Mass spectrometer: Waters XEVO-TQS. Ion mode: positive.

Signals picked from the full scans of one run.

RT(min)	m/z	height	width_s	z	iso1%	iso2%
0.32	528.652	9.9e6	54	-	-	-
0.42	460.543	7.6e6	32	-	-	-
1.11	490.565	7.7e6	28	-	-	-
1.16	516.426	2.3e7	13	-	-	-
1.16	516.234	2.2e7	13	-	-	-
1.16	516.746	1.1e7	32	-	-	-
1.21	334.820	7.8e6	63	-	-	-
1.21	711.334	7.7e6	19	-	-	-
1.42	584.789	2.6e7	13	-	-	-
1.42	628.571	2.3e7	22	-	-	-
1.42	754.410	2.1e7	16	-	-	-
1.42	628.507	2.1e7	25	-	-	-
1.42	797.999	2.1e7	9	-	-	-
1.42	753.834	2.1e7	13	-	-	-
1.42	798.319	2.1e7	19	-	-	-
1.42	798.127	2.0e7	19	-	-	-
1.42	584.021	1.9e7	32	-	-	-
1.42	583.893	1.9e7	32	-	-	-
1.42	606.552	1.9e7	22	-	-	-
1.42	798.511	1.9e7	9	-	-	-
1.42	496.262	1.9e7	25	-	-	-
1.42	622.682	1.9e7	19	-	-	-
1.42	798.575	1.7e7	13	-	-	-
1.42	496.454	1.7e7	22	-	-	-
1.42	555.152	1.7e7	16	-	-	-
1.42	583.957	1.6e7	66	-	-	-
1.42	583.829	1.6e7	47	-	-	-
1.42	562.065	1.6e7	51	-	-	-
1.42	598.935	1.6e7	13	-	-	-
1.42	753.770	1.6e7	13	-	-	-
1.42	495.878	1.5e7	32	-	-	-
1.42	798.703	1.5e7	9	-	-	-
1.42	754.538	1.5e7	16	-	-	-
1.42	599.319	1.5e7	13	-	-	-
1.42	599.255	1.5e7	32	-	-	-
1.42	643.293	1.4e7	13	-	-	-
1.42	666.656	1.4e7	28	-	-	-
1.42	754.602	1.4e7	25	-	-	-
1.42	686.819	1.4e7	16	-	-	-
1.42	139.945	1.4e7	25	-	-	-
1.42	599.063	1.4e7	25	-	-	-
1.42	622.810	1.4e7	22	-	-	-
1.42	534.669	1.4e7	35	-	-	-
1.42	599.383	1.4e7	13	-	-	-
1.42	687.075	1.3e7	22	-	-	-
1.42	686.883	1.3e7	16	-	-	-
1.42	687.267	1.3e7	22	-	-	-
1.42	446.525	1.3e7	51	-	-	-
1.42	445.693	1.3e7	16	-	-	-
1.42	533.645	1.3e7	25	-	-	-
1.48	118.305	1.3e7	38	-	-	-
1.48	118.241	1.2e7	38	-	-	-
1.48	118.049	1.2e7	32	-	-	-
1.48	118.113	1.2e7	47	-	-	-
1.48	117.921	1.2e7	28	-	-	-
1.48	140.201	8.9e6	32	-	-	-
1.48	117.729	8.7e6	25	-	-	-
1.48	124.003	7.7e6	28	-	-	-
1.53	117.985	1.2e7	38	-	-	-
1.53	117.857	9.4e6	28	-	-	-
1.53	117.793	9.3e6	35	-	-	-
1.58	752.426	1.2e7	38	-	-	-
1.58	753.130	7.6e6	22	-	-	-
1.74	751.274	3.7e7	38	-	-	-
1.74	711.270	8.2e6	63	-	-	-
1.79	751.402	3.1e7	44	-	-	-
1.79	750.442	2.6e7	38	-	-	-
1.79	752.042	2.4e7	38	-	-	-
1.79	752.234	2.1e7	38	-	-	-
1.79	750.314	8.3e6	25	-	-	-
1.79	683.938	7.8e6	35	-	-	-
1.79	753.066	7.5e6	22	-	-	-
1.85	751.018	4.9e7	41	-	-	-
1.85	751.466	2.9e7	41	-	-	-
1.85	751.850	2.6e7	38	-	-	-
1.85	751.914	2.5e7	38	-	-	-
1.85	750.378	1.5e7	41	-	-	-
1.85	752.490	1.2e7	32	-	-	-
1.85	752.554	8.8e6	35	-	-	-
1.90	514.634	1.3e8	82	-	-	-
1.90	513.929	1.3e8	16	-	-	-
1.90	514.057	1.3e8	85	-	-	-
1.90	514.121	1.3e8	117	-	-	-
1.90	514.185	1.3e8	142	-	-	-
1.90	514.313	1.3e8	146	-	-	-
1.90	514.377	1.3e8	171	-	-	-
1.90	514.762	1.3e8	16	-	-	-
1.90	514.698	1.3e8	16	-	-	-
1.90	514.442	1.3e8	146	-	-	-
1.90	514.506	1.3e8	142	-	-	-
1.90	514.569	1.3e8	142	-	-	-
1.90	513.993	1.3e8	76	-	-	-
1.90	514.250	1.3e8	158	-	-	-
1.90	486.596	1.3e8	16	-	-	-
1.90	486.532	1.3e8	16	-	-	-
1.90	486.468	1.3e8	16	-	-	-
1.90	486.404	1.3e8	16	-	-	-
1.90	486.340	1.3e8	16	-	-	-
1.90	486.212	1.3e8	16	-	-	-
1.90	486.148	1.3e8	16	-	-	-
